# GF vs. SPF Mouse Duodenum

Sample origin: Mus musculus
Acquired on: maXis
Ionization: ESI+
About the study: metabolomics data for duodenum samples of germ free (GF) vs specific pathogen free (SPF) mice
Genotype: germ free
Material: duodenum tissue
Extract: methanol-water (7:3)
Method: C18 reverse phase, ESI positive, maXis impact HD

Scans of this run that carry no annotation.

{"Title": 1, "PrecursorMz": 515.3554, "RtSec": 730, "mz_array": [119.0940, 135.0046, 163.0055, 176.0682, 182.8959, 191.0110, 197.0833, 209.1618, 241.0504, 241.9184, 253.1357, 256.2605, 275.0787, 275.2931, 284.8100, 299.9788, 338.3435, 426.8158, 454.2635, 512.2835, 513.5162, 515.3621], "intensity_array": [23, 16, 19, 16, 16, 15, 16, 15, 17, 19, 19, 33, 20, 15, 22, 20, 15, 16, 26, 19, 20, 100]}

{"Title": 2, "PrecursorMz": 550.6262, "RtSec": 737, "mz_array": [113.0231, 137.1486, 142.9443, 145.0887, 158.9668, 203.1756, 210.0613, 216.9278, 258.1557, 260.9438, 262.9333, 296.8213, 356.0373, 381.2929, 385.3716, 389.2524, 415.1945, 437.1764, 438.9362, 507.2895, 547.3631, 550.6250], "intensity_array": [12, 12, 13, 12, 13, 14, 13, 18, 12, 13, 13, 11, 13, 14, 14, 14, 14, 14, 13, 15, 13, 100]}

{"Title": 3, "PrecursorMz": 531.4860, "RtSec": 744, "mz_array": [90.9858, 119.0894, 135.0079, 158.9975, 181.0854, 199.0719, 207.0279, 216.9192, 227.9528, 258.9334, 290.2698, 304.0544, 385.1389, 393.2054, 414.2649, 415.1312, 427.2802, 455.2668, 471.7904, 529.3402, 529.4260, 531.4870], "intensity_array": [7, 10, 10, 9, 9, 8, 9, 7, 8, 8, 8, 7, 9, 8, 8, 9, 7, 7, 7, 11, 7, 100]}

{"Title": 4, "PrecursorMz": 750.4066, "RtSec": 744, "mz_array": [114.9568, 134.0337, 190.0256, 203.1253, 214.1614, 226.2304, 241.0467, 284.8160, 285.1066, 312.8344, 324.0504, 360.9805, 385.0765, 445.7568, 476.0182, 591.3582, 672.9529, 701.2401, 709.3777, 710.3831, 711.3827, 713.4170], "intensity_array": [14, 12, 12, 14, 17, 17, 14, 14, 13, 15, 14, 13, 12, 15, 14, 15, 12, 14, 100, 48, 49, 15]}

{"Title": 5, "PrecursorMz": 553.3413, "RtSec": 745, "mz_array": [47.9501, 80.9573, 121.1064, 163.0026, 175.0932, 197.1972, 216.9268, 217.0803, 271.2768, 280.6980, 282.2755, 302.9912, 309.3039, 313.1801, 355.1952, 382.2537, 395.9971, 469.4617, 517.2298, 550.6254, 550.7075, 551.6245], "intensity_array": [16, 16, 15, 21, 20, 19, 32, 19, 18, 23, 16, 16, 19, 18, 14, 15, 20, 17, 15, 100, 15, 49]}

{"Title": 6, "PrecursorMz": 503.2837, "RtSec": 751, "mz_array": [128.9558, 136.0110, 148.9869, 172.0349, 174.0141, 184.8931, 188.0527, 206.8967, 207.1341, 210.9045, 213.0752, 232.0288, 251.0808, 267.0604, 365.2082, 371.1700, 385.1903, 433.0984, 500.3183, 501.2988, 501.3768, 503.2827], "intensity_array": [13, 14, 23, 15, 12, 19, 12, 12, 13, 14, 17, 14, 13, 12, 13, 20, 13, 14, 13, 12, 33, 100]}

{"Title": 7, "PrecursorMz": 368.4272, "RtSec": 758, "mz_array": [109.1051, 124.1070, 135.9908, 163.0315, 165.1908, 183.1924, 184.1928, 201.1708, 229.1141, 244.1505, 249.2583, 314.3076, 324.3257, 324.3663, 325.3411, 327.1478, 333.1797, 335.2948, 345.1429, 350.3288, 352.3968, 368.4276], "intensity_array": [7, 8, 6, 9, 7, 9, 12, 8, 6, 6, 6, 8, 18, 5, 7, 5, 5, 4, 8, 5, 6, 100]}

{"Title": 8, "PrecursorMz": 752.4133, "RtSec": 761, "mz_array": [93.8720, 117.1042, 118.1013, 231.1050, 248.9110, 297.9908, 319.2122, 415.2810, 466.0053, 483.1884, 487.3748, 579.2878, 693.3572, 709.3871, 710.3891, 710.4642, 710.5104, 711.3870, 711.4804, 712.3809, 714.3784, 749.9680], "intensity_array": [11, 14, 14, 12, 15, 11, 12, 12, 10, 12, 12, 11, 14, 100, 43, 12, 12, 53, 10, 26, 15, 12]}

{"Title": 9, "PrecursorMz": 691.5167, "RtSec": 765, "mz_array": [158.9685, 158.9886, 184.8996, 206.1409, 216.9735, 226.9511, 286.9860, 357.1401, 370.7279, 465.2474, 467.8684, 491.3356, 577.3755, 578.3859, 579.3909, 581.4127, 633.4609, 688.2250, 689.1536, 689.4557, 689.5029, 691.5167], "intensity_array": [6, 6, 6, 6, 6, 13, 6, 6, 6, 10, 6, 6, 28, 8, 12, 6, 6, 8, 6, 11, 42, 100]}

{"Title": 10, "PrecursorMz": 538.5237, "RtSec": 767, "mz_array": [88.0845, 135.0068, 145.1189, 173.8656, 216.9850, 234.9306, 252.2704, 256.2637, 264.2721, 265.2739, 281.3329, 282.2805, 311.2983, 318.7977, 341.1588, 402.2584, 404.2104, 408.7929, 409.1893, 418.0795, 425.1407, 536.3308], "intensity_array": [9, 8, 8, 8, 8, 8, 19, 10, 100, 14, 8, 41, 8, 10, 8, 9, 10, 11, 9, 10, 8, 12]}

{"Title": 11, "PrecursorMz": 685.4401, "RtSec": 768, "mz_array": [169.0972, 173.1585, 176.0688, 198.0898, 200.1261, 200.9537, 216.9269, 221.0549, 239.0581, 241.0753, 262.1756, 278.9272, 285.1129, 297.1358, 329.0344, 411.2827, 482.3086, 483.3394, 552.3398, 683.5623, 683.5970, 685.4354], "intensity_array": [13, 15, 13, 14, 13, 15, 23, 13, 25, 22, 13, 18, 16, 13, 13, 17, 14, 13, 15, 13, 17, 100]}

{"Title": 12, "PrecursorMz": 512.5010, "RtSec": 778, "mz_array": [160.9712, 176.0627, 203.0688, 211.1007, 216.9222, 232.1104, 243.9411, 246.9682, 256.2662, 260.9495, 282.2806, 301.1741, 332.0541, 361.7864, 363.3261, 371.1658, 399.2398, 444.2014, 487.8094, 496.5678, 505.9852, 512.5053], "intensity_array": [21, 19, 22, 21, 28, 22, 19, 23, 44, 21, 19, 19, 24, 22, 21, 32, 21, 24, 22, 19, 20, 100]}

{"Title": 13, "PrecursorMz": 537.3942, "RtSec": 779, "mz_array": [91.8905, 107.9800, 109.1117, 126.0358, 148.9879, 155.1066, 177.0173, 184.8860, 206.8977, 216.9251, 245.0910, 273.1462, 274.1557, 274.9297, 281.2611, 287.2534, 309.2829, 310.3186, 317.8788, 336.1852, 363.7872, 537.3961], "intensity_array": [8, 10, 10, 9, 9, 10, 8, 9, 8, 15, 9, 9, 8, 9, 9, 8, 8, 9, 8, 8, 10, 100]}

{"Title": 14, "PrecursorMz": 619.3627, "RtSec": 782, "mz_array": [80.9590, 103.0434, 134.0267, 216.9190, 226.9534, 240.9672, 287.1587, 324.2969, 339.1325, 345.8832, 358.0515, 447.4661, 481.1666, 523.4141, 537.3815, 557.4532, 560.2785, 573.3611, 577.3323, 617.3591, 617.4697, 619.3645], "intensity_array": [13, 12, 17, 10, 13, 12, 11, 11, 12, 15, 13, 12, 10, 12, 11, 11, 12, 21, 17, 12, 14, 100]}

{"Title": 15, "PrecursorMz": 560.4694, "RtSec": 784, "mz_array": [89.0133, 158.9696, 162.9998, 178.0963, 190.9718, 200.9973, 204.9848, 226.9511, 242.8551, 263.9953, 271.1519, 298.9696, 330.8528, 340.1398, 374.9736, 444.3093, 502.4354, 515.3130, 516.3193, 519.2653, 527.3870, 557.2802], "intensity_array": [97, 79, 69, 89, 99, 61, 63, 61, 100, 72, 83, 93, 73, 73, 70, 62, 80, 86, 61, 82, 72, 93]}

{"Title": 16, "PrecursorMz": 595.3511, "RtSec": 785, "mz_array": [196.1709, 209.1149, 255.2356, 276.9301, 279.1508, 307.2892, 310.3318, 311.0676, 323.0127, 342.7806, 358.9431, 370.9885, 396.1188, 427.1231, 459.5555, 536.8142, 537.3909, 537.4592, 538.3956, 539.3932, 549.3449, 593.3425], "intensity_array": [11, 9, 10, 11, 7, 10, 11, 8, 9, 7, 10, 13, 7, 11, 8, 12, 100, 8, 33, 8, 11, 15]}

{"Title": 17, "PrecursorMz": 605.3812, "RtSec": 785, "mz_array": [107.0029, 144.0231, 172.1020, 197.0795, 349.1883, 357.1414, 387.9089, 411.7472, 469.1591, 479.3233, 504.0984, 536.4919, 537.3915, 537.4385, 537.6528, 538.3959, 539.3931, 540.3803, 561.4736, 602.4492, 603.4071, 605.3822], "intensity_array": [10, 10, 11, 7, 9, 8, 9, 7, 7, 8, 7, 7, 100, 10, 9, 52, 11, 7, 7, 8, 38, 8]}

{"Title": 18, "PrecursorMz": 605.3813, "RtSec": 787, "mz_array": [87.0514, 131.0744, 143.0252, 192.0747, 203.1275, 313.1921, 336.2899, 381.2116, 398.8849, 437.1351, 453.8711, 481.2704, 482.2652, 537.3903, 538.3961, 538.4916, 538.5701, 539.3928, 561.3649, 567.9733, 603.4062, 605.3902], "intensity_array": [8, 11, 8, 10, 9, 8, 8, 8, 9, 7, 10, 8, 8, 100, 45, 8, 9, 12, 8, 9, 32, 9]}

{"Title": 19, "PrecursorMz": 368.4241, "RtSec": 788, "mz_array": [93.0772, 95.0899, 121.1082, 133.0914, 156.0928, 165.0794, 184.1766, 195.0447, 195.1391, 208.7640, 259.2044, 275.2386, 312.1515, 315.7335, 324.3269, 325.3306, 326.1997, 326.8643, 329.2044, 350.3142, 368.4237], "intensity_array": [2, 4, 4, 4, 2, 2, 3, 3, 5, 3, 5, 5, 4, 5, 35, 5, 2, 2, 4, 3, 100]}

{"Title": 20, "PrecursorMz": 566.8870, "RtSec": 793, "mz_array": [91.0084, 136.9673, 140.0717, 158.9686, 158.9972, 206.9733, 224.0140, 224.8746, 226.9530, 227.9566, 261.9645, 282.2860, 296.9041, 310.3063, 315.1798, 335.0375, 341.1817, 354.8949, 362.8404, 362.9348, 475.2501, 477.0762], "intensity_array": [12, 13, 11, 79, 10, 14, 11, 13, 100, 18, 13, 14, 11, 17, 12, 14, 16, 14, 17, 12, 12, 12]}

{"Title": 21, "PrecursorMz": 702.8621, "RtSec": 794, "mz_array": [90.9818, 128.8381, 136.8441, 151.8190, 158.9693, 189.1413, 190.0983, 216.9230, 219.9271, 220.2102, 226.9545, 227.9584, 242.9264, 246.0052, 294.9393, 306.9237, 362.9215, 430.9189, 434.8777, 498.9926, 568.8461, 669.1926], "intensity_array": [7, 9, 8, 8, 21, 7, 9, 7, 7, 8, 100, 12, 7, 7, 14, 8, 11, 14, 7, 8, 8, 7]}

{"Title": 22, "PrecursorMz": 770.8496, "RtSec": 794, "mz_array": [216.9258, 226.9538, 227.0110, 227.9574, 253.0967, 291.9549, 294.9365, 350.8695, 362.9274, 386.9427, 410.9975, 416.8820, 430.9129, 431.9201, 432.8819, 537.3924, 538.4070, 539.4107, 566.8979, 589.0439, 638.8551, 701.4811], "intensity_array": [14, 100, 12, 23, 9, 10, 12, 10, 20, 10, 9, 11, 24, 17, 12, 27, 11, 16, 16, 11, 10, 12]}
